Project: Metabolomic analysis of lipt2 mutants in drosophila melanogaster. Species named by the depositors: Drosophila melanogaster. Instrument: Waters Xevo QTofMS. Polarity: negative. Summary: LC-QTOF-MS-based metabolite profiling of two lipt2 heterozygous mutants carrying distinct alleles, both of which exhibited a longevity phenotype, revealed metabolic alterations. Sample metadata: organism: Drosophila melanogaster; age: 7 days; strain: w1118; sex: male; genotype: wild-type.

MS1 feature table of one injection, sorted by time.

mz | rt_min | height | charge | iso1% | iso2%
112.986 | 0.19 | 2.4e1 | - | - | -
187.011 | 0.32 | 1.1e2 | 1 | 20 | -
201.027 | 0.33 | 5.2e2 | 1 | 17 | -
283.033 | 0.33 | 1.1e2 | - | - | -
127.002 | 0.35 | 1.4e2 | - | - | -
142.976 | 0.35 | 1.3e2 | - | - | -
299.006 | 0.35 | 1.2e2 | - | - | -
352.951 | 0.35 | 9.5e1 | - | - | -
494.958 | 0.35 | 7.2e1 | - | - | -
418.974 | 0.35 | 6.9e1 | - | - | -
381.010 | 0.35 | 5.3e1 | - | - | -
301.001 | 0.35 | 3.2e1 | - | - | -
674.953 | 0.35 | 1.7e1 | - | - | -
141.018 | 0.36 | 1.0e3 | 1 | 7 | -
156.992 | 0.36 | 1.0e3 | 1 | 5 | 10
336.975 | 0.36 | 1.1e2 | - | - | -
238.996 | 0.36 | 8.8e1 | - | - | -
434.955 | 0.36 | 8.0e1 | - | - | -
223.025 | 0.36 | 5.1e1 | - | - | -
630.915 | 0.36 | 4.0e1 | - | - | -
496.962 | 0.36 | 2.7e1 | - | - | -
534.920 | 0.36 | 2.4e1 | - | - | -
398.982 | 0.36 | 2.2e1 | - | - | -
145.100 | 0.36 | 2.0e1 | - | - | -
173.106 | 0.37 | 5.4e1 | - | - | -
252.042 | 0.38 | 9.0e1 | - | - | -
334.037 | 0.38 | 4.5e1 | - | - | -
154.063 | 0.39 | 7.5e2 | - | - | -
110.073 | 0.39 | 5.8e1 | - | - | -
153.085 | 0.39 | 4.7e1 | - | - | -
88.041 | 0.42 | 1.8e2 | - | - | -
334.129 | 0.42 | 6.5e1 | - | - | -
102.057 | 0.42 | 2.2e1 | - | - | -
124.009 | 0.43 | 1.2e3 | 1 | 5 | 6
145.063 | 0.43 | 5.2e2 | - | - | -
325.129 | 0.43 | 1.7e2 | - | - | -
104.036 | 0.43 | 1.1e2 | - | - | -
118.053 | 0.43 | 9.9e1 | - | - | -
268.104 | 0.43 | 8.6e1 | - | - | -
284.103 | 0.43 | 7.6e1 | - | - | -
